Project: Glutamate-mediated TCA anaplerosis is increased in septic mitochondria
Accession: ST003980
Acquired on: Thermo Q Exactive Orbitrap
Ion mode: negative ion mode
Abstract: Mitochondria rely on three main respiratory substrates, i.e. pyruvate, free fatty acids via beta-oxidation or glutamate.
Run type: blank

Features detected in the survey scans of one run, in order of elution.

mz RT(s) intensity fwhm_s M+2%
203.024 540 6.9e5 112 -
78.959 540 5.9e5 99 -
218.007 540 3.5e5 92 -
141.014 540 2.1e5 15 -
112.004 540 1.6e5 12 -
178.973 541 3.1e5 81 -
119.025 541 2.6e5 252 -
291.008 542 2.5e5 74 -
236.993 543 2.0e5 71 -
119.035 544 8.3e5 6 -
365.033 548 2.4e5 76 -
119.035 550 8.4e5 4 -
155.002 550 4.9e5 167 -
242.110 550 2.0e5 75 -
209.005 551 2.7e5 74 -
227.091 551 1.9e5 63 -
241.107 554 1.9e6 108 -
119.035 554 8.7e5 5 -
323.110 554 3.0e5 71 -
174.993 554 1.6e5 71 -
299.007 555 8.6e5 89 -
157.012 555 5.7e5 107 -
285.027 555 1.7e5 73 -
345.277 556 2.9e5 71 -
128.019 556 2.0e5 108 -
381.011 558 3.4e5 74 -
387.027 558 6.8e5 130 -
156.991 558 3.8e5 224 -
110.976 560 1.1e6 70 -
119.035 560 8.5e5 6 -
100.004 560 3.5e5 155 -
305.024 563 1.9e6 170 -
283.030 564 9.7e5 101 -
325.018 564 2.0e5 74 -
215.011 570 5.9e5 351 -
110.025 570 3.4e5 267 -
169.012 570 3.1e5 140 -
204.028 570 1.9e5 43 -
150.056 571 4.3e5 647 -
169.062 571 3.9e5 225 -
261.030 572 4.1e5 118 -
171.020 573 2.0e5 183 -
113.000 573 1.6e5 159 -
119.035 574 9.4e5 4 -
176.036 574 2.1e5 277 -
382.046 574 1.8e5 9 -
327.056 577 2.3e5 119 -
111.020 578 2.8e5 766 -
119.035 579 8.8e5 8 -
343.033 582 1.6e5 117 -
189.009 584 2.1e5 131 -
122.025 587 2.2e6 422 -
75.009 587 2.0e6 447 -
199.023 587 2.5e5 123 -
123.009 587 2.3e5 97 -
223.000 587 1.5e5 88 -
226.146 588 2.4e6 254 -
134.048 588 1.7e6 652 -
136.041 588 7.9e5 757 -
285.133 588 5.1e5 76 -
137.025 588 4.5e5 247 -
128.108 588 2.8e5 195 -
308.149 591 1.7e5 110 -
119.035 598 8.5e5 6 -
164.003 598 7.2e5 8 -
168.990 598 3.7e5 59 -
88.004 600 1.6e5 245 -
212.980 601 2.1e5 56 -
244.081 602 3.0e5 18 -
188.018 603 1.8e6 18 -
146.966 603 7.4e5 7 -
174.020 603 2.7e5 193 -
119.947 603 2.5e5 18 -
225.995 603 1.7e5 17 -
143.992 603 1.5e6 18 -
284.260 610 3.7e5 192 -
228.071 612 1.5e5 572 -
127.015 615 3.8e6 91 -
119.035 615 9.2e5 17 -
349.050 616 5.1e5 120 -
178.051 616 2.3e5 248 -
185.031 616 2.8e5 118 -
194.096 617 2.3e5 33 -
227.055 618 3.3e5 88 -
119.035 620 8.7e5 9 -
187.109 623 4.1e5 149 -
242.177 623 1.6e5 190 -
296.185 623 3.5e5 47 -
197.044 623 2.3e5 21 -
115.040 626 1.5e6 165 -
116.036 626 3.3e5 277 -
119.035 629 8.0e5 8 -
378.189 630 2.0e5 38 -
164.072 631 2.4e5 84 -
119.035 633 7.4e5 8 -
141.020 635 2.0e5 12 -
119.035 643 8.2e5 7 -
105.045 643 2.4e5 39 -
229.070 643 3.7e6 44 -
267.047 643 1.5e6 90 -
289.029 643 2.2e5 91 -
311.073 644 4.3e5 45 -
225.036 644 2.4e5 42 -
244.193 644 1.6e5 78 -
245.053 644 2.3e5 93 -
345.017 648 2.8e5 176 -
224.024 650 2.3e5 246 -
223.021 654 3.2e6 352 -
142.021 655 1.4e6 379 -
143.021 655 2.8e5 359 -
183.028 656 5.5e5 195 -
263.013 657 3.9e5 300 -
162.020 658 8.6e5 339 -
230.177 658 6.6e5 157 -
144.046 658 2.4e5 80 -
126.905 660 2.3e6 22 -
120.046 661 1.9e5 174 -
126.905 665 3.5e6 6 -
119.035 665 6.9e5 4 -
229.070 666 2.4e6 40 -
123.009 666 2.0e5 215 -
119.035 670 6.7e5 3 -
117.056 671 2.4e6 36 -
115.921 671 1.5e6 37 -
199.059 671 5.4e5 50 -
243.086 671 2.2e5 20 -
133.051 671 1.5e5 70 -
87.009 673 7.6e5 352 -
119.035 673 6.4e5 6 -
141.020 678 2.1e5 18 -
225.036 679 2.5e5 54 -
172.958 681 2.4e5 248 -
296.185 685 5.1e5 71 -
378.189 685 2.2e5 66 -
126.905 688 2.1e6 3 -
234.135 689 5.0e5 91 -
157.049 689 1.8e5 55 -
115.921 690 2.2e6 15 -
105.045 692 2.5e5 54 -
86.061 692 2.2e5 254 -
215.185 692 9.7e5 95 -
243.086 694 1.9e5 33 -
119.035 699 5.1e5 9 -
141.014 699 1.9e5 20 -
103.043 699 1.8e5 4 -
213.039 702 1.2e6 15 -
295.042 702 1.6e5 15 -
115.921 703 3.0e6 12 -
99.009 703 1.8e6 16 -
131.035 704 1.2e6 18 -
127.015 704 2.6e6 9 -
119.035 704 5.5e5 5 -
116.929 705 3.4e6 31 -
115.921 706 3.7e6 3 -
114.093 706 4.0e5 30 -
119.035 708 4.4e5 4 -
114.934 711 2.1e5 30 -
113.927 711 2.4e5 18 -
199.059 712 5.8e5 47 -
117.929 712 4.8e5 28 -
119.035 712 4.4e5 3 -
100.934 713 9.0e5 25 -
99.926 714 9.7e5 26 -
132.924 714 2.4e5 22 -
118.059 714 1.8e5 51 -
154.948 714 1.8e5 249 -
103.042 714 1.6e5 9 -
126.905 717 3.7e6 5 -
117.056 717 3.1e6 55 -
126.905 720 3.1e6 6 -
119.035 720 4.9e5 8 -
280.160 721 4.3e5 68 -
119.035 722 4.2e5 5 -
126.905 725 2.2e6 17 -
200.166 726 3.9e5 69 -
115.921 727 3.8e6 5 -
127.015 727 2.7e6 38 -
119.035 727 4.9e5 3 -
211.060 730 2.3e5 14 -
129.056 731 1.5e6 16 -
111.045 732 1.5e5 20 -
94.030 733 1.8e6 767 -
122.061 733 3.1e5 465 -
218.140 736 1.8e6 225 -
132.924 736 3.4e5 31 -
131.945 738 1.7e5 28 -
121.030 739 2.7e6 305 -
130.944 739 1.4e6 32 -
116.921 739 7.7e5 31 -
117.929 739 6.6e5 31 -
99.045 739 5.1e5 38 -
119.035 739 4.6e5 8 -
98.972 739 4.5e5 83 -
163.062 739 4.4e5 799 -
113.926 739 3.4e5 28 -
117.919 739 1.8e5 31 -
134.895 739 1.7e5 24 -
147.067 739 1.5e5 33 -
114.093 739 6.7e5 64 -
300.128 741 1.5e5 28 -
99.926 743 1.2e6 34 -
114.934 743 2.9e5 28 -
118.927 743 1.7e5 27 -
352.160 743 5.3e5 32 -
100.934 745 1.2e6 33 -
127.015 745 2.5e6 5 -
119.035 745 4.4e5 6 -
96.009 750 2.1e5 14 -
145.041 750 1.5e5 256 -
101.025 753 1.9e6 390 -
280.160 755 6.4e5 31 -
110.992 756 1.5e5 117 -
119.035 757 3.5e5 8 -
119.035 761 4.1e5 3 -
94.981 761 3.6e5 386 -
127.015 761 2.4e6 22 -
119.035 764 3.5e5 3 -
96.976 766 5.0e5 128 -
119.035 766 4.0e5 2 -
115.004 771 1.8e5 26 -
119.035 776 3.4e5 6 -
127.015 778 2.1e6 9 -
119.035 779 4.0e5 8 -
141.015 785 1.8e5 26 -
119.035 786 3.4e5 2 -
170.052 788 1.5e5 52 -
119.035 789 3.5e5 10 -
251.052 789 3.0e5 52 -
127.015 792 2.2e6 11 -
169.049 792 2.1e6 59 -
213.075 799 1.5e5 168 -
127.015 799 2.3e6 8 -
119.035 809 3.2e5 4 -
119.035 812 3.5e5 3 -
117.020 813 1.5e6 39 -
290.198 815 1.5e5 42 -
112.986 816 1.6e6 13 -
119.035 816 2.9e5 4 -
127.040 816 2.9e5 34 -
87.047 817 2.2e5 8 -
146.091 817 1.5e5 16 -
357.277 818 1.8e5 177 -
227.091 819 3.2e5 16 -
119.035 820 3.1e5 3 -
117.020 820 2.7e6 11 -
158.119 820 9.2e5 364 -
154.088 820 8.6e5 109 -
108.996 820 2.5e5 201 -
246.982 821 4.2e5 227 -
127.015 826 2.4e6 22 -
117.020 826 2.3e6 7 -
119.035 826 3.5e5 10 -
87.047 829 2.0e5 11 -
164.889 832 1.8e5 33 -
297.256 832 2.1e5 140 -
112.986 833 1.7e6 17 -
119.035 833 3.8e5 10 -
96.960 834 3.2e6 31 -
181.010 835 7.3e5 331 -
228.198 836 1.3e6 47 -
96.960 840 3.7e6 6 -
119.035 842 3.2e5 5 -
145.087 842 2.3e6 20 -
227.091 843 3.2e5 28 -
139.007 845 3.8e5 11 -
229.201 845 1.9e5 40 -
119.035 851 3.1e5 2 -
129.020 854 3.3e5 40 -
119.035 854 3.2e5 3 -
127.015 854 2.2e6 8 -
161.046 854 1.7e5 116 -
119.035 855 3.0e5 2 -
127.015 857 2.2e6 25 -
133.015 857 1.6e6 14 -
204.971 858 1.6e5 137 -
119.035 859 2.8e5 4 -
119.035 861 2.7e5 2 -
161.082 864 4.3e5 22 -
147.030 864 3.7e5 21 -
139.007 865 4.2e5 15 -
119.035 865 3.0e5 4 -
119.035 871 3.4e5 6 -
145.051 878 8.7e5 18 -
119.035 878 3.4e5 6 -
166.997 878 2.9e5 5 -
167.033 879 4.5e5 16 -
166.997 881 4.0e5 5 -
119.035 881 2.5e5 4 -
127.015 883 1.9e6 6 -
143.035 887 1.5e5 11 -
119.035 888 3.0e5 5 -
166.997 890 5.2e5 11 -
145.015 890 1.9e6 18 -
119.035 890 2.7e5 2 -
249.000 890 1.6e5 19 -
119.035 892 3.1e5 6 -
186.114 893 4.6e5 39 -
213.075 897 1.8e5 43 -
149.025 898 1.9e5 64 -
127.015 899 2.1e6 22 -
260.874 899 5.7e5 82 -
119.035 899 3.0e5 9 -
282.949 900 4.6e5 104 -
358.842 905 3.5e5 38 -
134.895 905 1.9e5 24 -
118.942 908 5.9e5 32 -
238.892 908 4.3e5 44 -
119.035 908 2.9e5 5 -
478.792 908 1.6e5 34 -
88.988 909 7.5e5 20 -
98.956 910 1.2e6 29 -
98.965 910 2.1e5 27 -
194.928 910 5.1e5 12 -
332.191 910 2.3e5 48 -
380.824 911 2.0e5 41 -
216.910 911 1.5e6 29 -
200.946 911 1.4e6 74 -
336.860 911 5.2e5 30 -
79.958 911 1.5e5 24 -
178.964 912 6.3e5 35 -
456.810 912 3.1e5 23 -
97.960 912 2.2e5 29 -
96.962 913 1.5e5 8 -
131.072 915 1.3e6 20 -
205.036 916 1.5e5 24 -
213.075 917 2.2e5 20 -
127.015 918 2.1e6 33 -
170.992 918 2.1e5 28 -
99.007 921 4.7e5 258 -
113.022 922 1.2e6 237 -
148.953 924 2.0e6 4 -
148.953 927 3.6e6 3 -
159.067 930 3.6e5 21 -
280.160 932 1.3e6 38 -
342.877 935 1.6e5 90 -
119.035 937 3.2e5 5 -
224.130 940 2.7e5 33 -
173.910 940 1.5e5 25 -
204.905 940 1.5e5 26 -
191.057 940 1.5e5 51 -
164.890 940 2.9e5 24 -
164.896 940 2.4e5 25 -
158.891 940 1.8e5 25 -
174.909 941 1.7e5 24 -
176.910 941 2.4e5 25 -
162.889 941 1.8e5 25 -
161.890 941 1.8e5 25 -
119.035 942 2.7e5 4 -
127.015 943 2.0e6 5 -
119.035 944 3.2e5 9 -
182.989 944 1.9e5 70 -
173.082 947 1.3e6 38 -
177.041 947 4.5e5 23 -
255.086 948 3.1e5 17 -
127.015 949 2.0e6 4 -
129.092 950 1.5e6 13 -
156.895 950 3.6e5 25 -
161.894 950 2.4e5 25 -
160.893 950 3.9e5 26 -
162.894 951 5.9e5 26 -
158.893 952 2.2e5 24 -
159.894 953 3.4e5 28 -
127.015 955 1.9e6 7 -
119.035 957 3.2e5 5 -
161.082 959 4.2e5 21 -
345.017 965 1.7e5 149 -
119.035 966 2.8e5 7 -
257.102 966 1.5e5 23 -
198.057 967 3.6e5 28 -
204.971 967 1.5e5 145 -
119.035 971 3.1e5 5 -
143.035 975 2.1e5 6 -
228.094 977 3.0e5 18 -
146.091 978 1.5e6 20 -
271.117 978 1.7e5 16 -
73.030 979 9.5e5 48 -
119.035 979 2.5e5 8 -
309.094 980 4.1e5 19 -
313.164 980 1.5e5 12 -
227.091 980 3.3e6 19 -
213.075 980 1.8e5 27 -
145.084 980 1.5e5 12 -
213.075 983 1.6e5 13 -
127.015 983 2.1e6 30 -
111.009 983 3.3e5 24 -
138.020 984 3.3e5 25 -
119.035 984 2.8e5 9 -
191.020 987 1.7e6 15 -
143.035 987 2.3e5 17 -
119.035 991 2.8e5 4 -
96.960 992 1.3e6 56 -
368.243 996 3.7e5 24 -
157.087 997 7.4e5 1075 -
119.035 997 2.6e5 5 -
287.243 997 9.0e5 25 -
127.015 999 2.0e6 13 -
119.035 999 2.2e5 2 -
119.035 1004 2.8e5 5 -
101.061 1011 1.5e5 46 -
191.020 1012 7.3e5 11 -
